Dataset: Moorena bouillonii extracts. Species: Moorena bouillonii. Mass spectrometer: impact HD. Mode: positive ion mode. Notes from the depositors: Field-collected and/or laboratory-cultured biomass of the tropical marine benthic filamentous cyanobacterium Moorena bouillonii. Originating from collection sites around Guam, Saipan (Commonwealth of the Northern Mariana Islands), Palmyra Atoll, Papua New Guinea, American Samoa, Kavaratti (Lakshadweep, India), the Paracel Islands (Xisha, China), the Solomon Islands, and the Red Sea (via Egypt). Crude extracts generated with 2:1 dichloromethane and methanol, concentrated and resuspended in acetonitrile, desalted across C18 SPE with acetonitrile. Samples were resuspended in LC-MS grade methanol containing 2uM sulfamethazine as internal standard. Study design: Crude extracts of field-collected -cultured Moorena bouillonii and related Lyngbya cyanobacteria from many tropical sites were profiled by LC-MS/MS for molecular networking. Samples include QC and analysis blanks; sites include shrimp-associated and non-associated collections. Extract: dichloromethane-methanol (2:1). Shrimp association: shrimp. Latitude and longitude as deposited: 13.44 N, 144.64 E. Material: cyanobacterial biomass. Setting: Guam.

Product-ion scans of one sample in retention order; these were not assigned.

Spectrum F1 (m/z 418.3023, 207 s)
m/z | 382.3243 | 102.0620 | 120.0745 | 350.2974 | 383.3277 | 100.0825 | 351.2962 | 182.0448 | 70.0310 | 297.2673 | 88.0451 | 116.0430 | 364.3111 | 331.1372 | 283.2487 | 103.0665 | 121.0778 | 121.0379 | 95.0569 | 114.0999 | 154.0443 | 137.1065
RelativeIntensity | 999 | 802 | 515 | 412 | 200 | 173 | 133 | 123 | 117 | 117 | 116 | 93 | 88 | 83 | 73 | 62 | 58 | 55 | 45 | 44 | 40 | 39

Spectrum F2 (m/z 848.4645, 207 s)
m/z | 848.4635 | 694.3276 | 695.3278 | 597.2717 | 696.3229 | 198.0396 | 579.2543 | 551.2681 | 846.3310 | 351.0388 | 598.2701 | 575.0866 | 126.0666 | 697.3260
RelativeIntensity | 999 | 189 | 93 | 19 | 14 | 11 | 10 | 10 | 9 | 6 | 6 | 6 | 5 | 5

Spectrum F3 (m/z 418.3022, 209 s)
m/z | 382.3219 | 102.0625 | 120.0751 | 350.2958 | 88.0445 | 383.3294 | 364.3112 | 351.2794 | 283.2511 | 105.0400 | 297.2660 | 103.0659 | 114.0993 | 70.0308 | 133.0763 | 100.0815 | 322.2996 | 121.0405 | 97.0348 | 71.0162 | 418.3057 | 81.0381
RelativeIntensity | 999 | 895 | 574 | 393 | 183 | 178 | 137 | 106 | 100 | 100 | 91 | 89 | 75 | 74 | 67 | 67 | 65 | 50 | 38 | 37 | 32 | 30

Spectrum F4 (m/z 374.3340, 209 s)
m/z | 148.0881 | 105.0414 | 149.0918 | 106.0449 | 131.0607 | 374.3335 | 103.0237 | 117.0440 | 311.1768 | 183.1008
RelativeIntensity | 999 | 516 | 130 | 65 | 20 | 18 | 15 | 14 | 12 | 10

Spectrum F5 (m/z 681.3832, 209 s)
m/z | 681.3828 | 425.2088 | 507.2907 | 426.2133 | 279.1444 | 251.1117 | 508.2901 | 439.2319 | 215.0760
RelativeIntensity | 999 | 168 | 52 | 37 | 24 | 20 | 15 | 6 | 6

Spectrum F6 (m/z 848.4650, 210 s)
m/z | 848.4613 | 198.0404 | 171.9859 | 788.2225 | 694.3290 | 126.0652 | 351.0374 | 564.1803 | 575.0849 | 577.0821 | 752.2438 | 790.2164 | 207.0165 | 753.2501 | 595.0951 | 576.0819 | 695.3319 | 209.0135 | 369.0459 | 754.2504 | 521.1210 | 539.1058
RelativeIntensity | 999 | 422 | 269 | 242 | 239 | 237 | 217 | 201 | 168 | 159 | 141 | 136 | 118 | 114 | 106 | 104 | 99 | 89 | 89 | 88 | 79 | 73

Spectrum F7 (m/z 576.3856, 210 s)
m/z | 576.3865 | 428.2720 | 544.3599 | 460.2992 | 429.2757 | 545.3627 | 306.1935 | 461.3017 | 400.2758 | 348.2060 | 416.3080 | 546.3645 | 430.2773 | 307.1986 | 478.3116 | 252.1812 | 401.2817 | 349.2090 | 417.3076 | 462.3048 | 174.0697
RelativeIntensity | 999 | 365 | 245 | 172 | 113 | 103 | 85 | 54 | 37 | 33 | 30 | 22 | 17 | 15 | 13 | 13 | 12 | 8 | 7 | 6 | 6

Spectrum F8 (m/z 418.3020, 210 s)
m/z | 382.3244 | 102.0625 | 120.0758 | 350.2974 | 383.3256 | 88.0457 | 364.3124 | 105.0417 | 322.3003 | 351.2985 | 70.0323 | 107.0544 | 283.2480 | 224.0914 | 297.2669 | 164.0866 | 384.3326 | 100.0819 | 95.0551 | 109.0712 | 103.0650 | 128.0803
RelativeIntensity | 999 | 724 | 490 | 474 | 271 | 186 | 133 | 126 | 111 | 104 | 88 | 66 | 61 | 59 | 59 | 57 | 54 | 53 | 49 | 47 | 46 | 46

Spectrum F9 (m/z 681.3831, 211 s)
m/z | 681.3838 | 425.2086 | 507.2916 | 426.2121 | 279.1438 | 251.1100 | 508.2941 | 427.2124
RelativeIntensity | 999 | 172 | 49 | 40 | 33 | 27 | 15 | 5

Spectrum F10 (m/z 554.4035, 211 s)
m/z | 178.1021 | 504.3659 | 472.3391 | 294.1939 | 161.0742 | 196.1139 | 522.3781 | 356.2497 | 179.0874 | 505.3681 | 210.1311 | 374.2614 | 473.3408 | 406.2885 | 133.0762 | 295.1964 | 523.3776 | 196.1508 | 490.3504 | 160.0901 | 357.2512 | 228.1434
RelativeIntensity | 999 | 459 | 374 | 370 | 359 | 338 | 249 | 242 | 229 | 185 | 158 | 153 | 141 | 108 | 102 | 96 | 96 | 73 | 73 | 66 | 65 | 64

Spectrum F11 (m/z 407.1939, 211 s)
m/z | 105.0048 | 105.0411 | 407.1946 | 251.0919 | 303.1268 | 304.1271 | 329.1402 | 103.0254 | 106.0461 | 106.0072 | 225.0757 | 77.0065 | 405.2947 | 157.0765 | 145.0774 | 95.0181 | 252.0961 | 135.0570 | 79.0214
RelativeIntensity | 999 | 971 | 254 | 211 | 208 | 71 | 63 | 61 | 58 | 56 | 51 | 45 | 32 | 28 | 25 | 23 | 22 | 21 | 20

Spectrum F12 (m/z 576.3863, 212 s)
m/z | 576.3858 | 428.2715 | 544.3590 | 460.2998 | 545.3620 | 429.2750 | 306.1928 | 461.3019 | 416.3083 | 400.2752 | 348.2063 | 546.3658 | 307.1972 | 430.2781 | 478.3100 | 417.3102 | 401.2812 | 252.1800 | 258.1692 | 462.3026 | 349.2092
RelativeIntensity | 999 | 372 | 273 | 167 | 103 | 98 | 79 | 53 | 30 | 29 | 26 | 18 | 14 | 13 | 10 | 9 | 9 | 8 | 8 | 6 | 6

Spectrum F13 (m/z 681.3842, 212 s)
m/z | 681.3842 | 425.2094 | 507.2878 | 426.2142 | 279.1436 | 251.1097 | 508.2905 | 215.0714 | 427.2166
RelativeIntensity | 999 | 184 | 51 | 37 | 33 | 31 | 20 | 9 | 6

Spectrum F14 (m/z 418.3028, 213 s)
m/z | 382.3237 | 102.0624 | 350.2951 | 120.0755 | 383.3278 | 364.3127 | 190.0157 | 351.2840 | 128.0822 | 322.3035 | 283.2536 | 88.0445 | 232.0259 | 418.3028 | 70.0319 | 121.0787 | 164.0863 | 156.0788 | 116.0444 | 103.0663 | 114.1002 | 284.2494
RelativeIntensity | 999 | 697 | 431 | 356 | 242 | 156 | 88 | 88 | 79 | 71 | 70 | 60 | 54 | 52 | 51 | 49 | 37 | 36 | 36 | 36 | 32 | 32

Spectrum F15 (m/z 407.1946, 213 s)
m/z | 105.0049 | 105.0411 | 303.1278 | 407.1942 | 251.0913 | 106.0082 | 225.0743 | 304.1281 | 252.0960 | 106.0453 | 329.1469 | 173.0374 | 77.0061 | 199.0568 | 103.0249 | 405.2865 | 119.0221 | 104.0287 | 226.0798 | 330.1460 | 79.0216 | 107.0148
RelativeIntensity | 999 | 819 | 236 | 198 | 185 | 105 | 104 | 79 | 61 | 52 | 47 | 36 | 32 | 29 | 29 | 25 | 19 | 19 | 18 | 18 | 15 | 15

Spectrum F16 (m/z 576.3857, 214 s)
m/z | 576.3859 | 428.2713 | 544.3589 | 460.2991 | 429.2749 | 545.3615 | 306.1922 | 461.3022 | 400.2748 | 348.2048 | 416.3080 | 546.3648 | 430.2783 | 307.1967 | 252.1805 | 401.2759 | 478.3128 | 417.3084 | 462.3017 | 349.2061 | 334.1873 | 174.0681
RelativeIntensity | 999 | 385 | 256 | 155 | 108 | 100 | 81 | 48 | 31 | 29 | 28 | 19 | 16 | 13 | 12 | 10 | 9 | 8 | 7 | 6 | 5 | 5

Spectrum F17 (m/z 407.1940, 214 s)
m/z | 105.0048 | 105.0413 | 407.1957 | 303.1268 | 251.0926 | 225.0744 | 106.0447 | 304.1314 | 106.0073 | 329.1411 | 252.0969 | 95.0207 | 77.0062 | 405.2910 | 79.0189 | 95.0568 | 199.0550 | 226.0801 | 405.2268 | 129.0437 | 330.1484
RelativeIntensity | 999 | 805 | 232 | 225 | 176 | 141 | 109 | 87 | 86 | 66 | 37 | 35 | 31 | 26 | 21 | 21 | 20 | 19 | 19 | 19 | 19

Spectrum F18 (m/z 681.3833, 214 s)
m/z | 681.3832 | 425.2091 | 507.2897 | 426.2125 | 251.1130 | 279.1428 | 508.2940 | 679.4241 | 427.2134 | 509.2947
RelativeIntensity | 999 | 157 | 59 | 45 | 28 | 28 | 11 | 8 | 7 | 5

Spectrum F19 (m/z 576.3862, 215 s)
m/z | 576.3857 | 428.2718 | 544.3595 | 460.2996 | 429.2751 | 545.3608 | 306.1933 | 461.3024 | 400.2758 | 348.2046 | 416.3080 | 546.3633 | 417.3126 | 430.2803 | 258.1682 | 307.1922 | 478.3096 | 401.2800 | 252.1814 | 349.2081 | 462.3085
RelativeIntensity | 999 | 395 | 266 | 170 | 111 | 95 | 77 | 52 | 34 | 30 | 25 | 23 | 12 | 11 | 10 | 10 | 9 | 9 | 7 | 6 | 6

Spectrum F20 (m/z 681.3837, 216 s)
m/z | 681.3837 | 425.2096 | 507.2914 | 426.2112 | 251.1108 | 279.1431 | 508.2883 | 427.2134 | 403.2253 | 637.3974 | 167.0582
RelativeIntensity | 999 | 185 | 53 | 47 | 34 | 21 | 17 | 9 | 7 | 7 | 6

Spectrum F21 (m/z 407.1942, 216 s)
m/z | 105.0047 | 105.0409 | 303.1267 | 407.2001 | 251.0942 | 106.0465 | 329.1436 | 225.0727 | 252.0924 | 106.0104 | 147.0174 | 95.0185 | 304.1349 | 164.9083
RelativeIntensity | 999 | 559 | 319 | 149 | 134 | 111 | 98 | 80 | 66 | 65 | 53 | 48 | 45 | 41

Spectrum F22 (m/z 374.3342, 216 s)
m/z | 148.0885 | 105.0416 | 149.0920 | 106.0438 | 134.0720
RelativeIntensity | 999 | 522 | 183 | 62 | 49

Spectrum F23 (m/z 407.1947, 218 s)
m/z | 105.0415 | 105.0046 | 251.0912 | 303.1232 | 407.1960 | 225.0763 | 121.0357 | 106.0441 | 252.0962 | 329.1406 | 149.0361 | 128.0799 | 106.0072 | 129.0456 | 117.0438 | 164.9661 | 349.1577
RelativeIntensity | 999 | 844 | 230 | 213 | 157 | 128 | 76 | 74 | 72 | 69 | 60 | 49 | 47 | 47 | 44 | 40 | 39

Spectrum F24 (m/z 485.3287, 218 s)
m/z | 485.3302 | 347.2218 | 345.2077 | 232.1527 | 375.1675 | 481.3022 | 483.3155 | 346.2706 | 100.0832 | 416.2973 | 247.1511 | 482.3136 | 218.1372
RelativeIntensity | 999 | 107 | 77 | 56 | 55 | 48 | 48 | 42 | 34 | 33 | 32 | 29 | 27

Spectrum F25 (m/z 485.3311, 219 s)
m/z | 485.3309 | 368.2230 | 345.2039 | 347.2216 | 418.2219 | 481.3018 | 375.1614 | 420.2153 | 100.0823 | 346.2052 | 382.2414 | 117.0434 | 348.2211 | 232.1529 | 120.0748 | 432.2382 | 370.2186 | 319.0993 | 483.3170 | 482.3172 | 445.3128 | 399.2551
RelativeIntensity | 999 | 130 | 128 | 127 | 90 | 71 | 60 | 55 | 54 | 53 | 52 | 46 | 46 | 45 | 43 | 42 | 41 | 36 | 35 | 34 | 31 | 30

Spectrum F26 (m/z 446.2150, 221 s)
m/z | 410.2367 | 412.2356 | 226.1534 | 443.3295 | 411.2418 | 100.0825 | 240.1523 | 359.2597 | 444.3381 | 330.2584 | 340.1343 | 446.2170 | 121.0390 | 245.1502 | 374.2534 | 135.0555 | 317.1547 | 381.2368 | 218.1345 | 329.2019 | 382.2488 | 133.0384
RelativeIntensity | 999 | 343 | 299 | 266 | 239 | 130 | 103 | 82 | 80 | 78 | 71 | 70 | 62 | 52 | 52 | 44 | 43 | 41 | 38 | 36 | 36 | 35

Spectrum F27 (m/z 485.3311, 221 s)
m/z | 485.3305 | 418.2212 | 368.2278 | 345.2043 | 347.2230 | 481.3008 | 382.2414 | 420.2215 | 454.1969 | 419.2231 | 369.2271 | 120.0776 | 421.2199 | 432.2330 | 100.0847 | 102.0607 | 483.3119 | 417.3011 | 375.1654 | 121.0402 | 232.1328 | 360.2826
RelativeIntensity | 999 | 245 | 170 | 128 | 106 | 85 | 80 | 75 | 75 | 66 | 58 | 57 | 53 | 52 | 51 | 49 | 48 | 47 | 40 | 38 | 38 | 37

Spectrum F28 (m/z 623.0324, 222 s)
m/z | 540.0045 | 623.0317 | 477.9858 | 558.0147 | 475.9895 | 393.9634 | 455.9828 | 413.9708 | 415.9663 | 331.9439 | 541.0080 | 351.9520 | 289.9310 | 457.9790 | 353.9467 | 478.9843 | 395.9596 | 269.9225 | 373.9575 | 333.9400 | 329.9475 | 559.0193
RelativeIntensity | 999 | 992 | 365 | 309 | 225 | 215 | 191 | 153 | 126 | 120 | 112 | 87 | 70 | 65 | 45 | 45 | 43 | 43 | 42 | 41 | 39 | 39

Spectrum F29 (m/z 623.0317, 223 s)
m/z | 623.0316 | 540.0036 | 477.9850 | 558.0145 | 393.9643 | 475.9902 | 455.9829 | 413.9697 | 415.9666 | 331.9439 | 541.0057 | 351.9505 | 289.9309 | 457.9783 | 269.9233 | 353.9454 | 333.9396 | 329.9472 | 395.9609
RelativeIntensity | 999 | 841 | 340 | 271 | 191 | 185 | 162 | 129 | 117 | 114 | 100 | 76 | 56 | 50 | 42 | 39 | 38 | 38 | 37

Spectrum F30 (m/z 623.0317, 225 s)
m/z | 623.0317 | 540.0037 | 477.9850 | 558.0146 | 475.9899 | 455.9829 | 393.9636 | 415.9662 | 413.9702 | 331.9438 | 541.0056 | 351.9517 | 457.9787 | 289.9297 | 373.9570 | 353.9469 | 329.9473 | 269.9228 | 395.9601
RelativeIntensity | 999 | 865 | 339 | 270 | 199 | 182 | 176 | 123 | 120 | 109 | 89 | 82 | 54 | 48 | 40 | 39 | 39 | 38 | 38
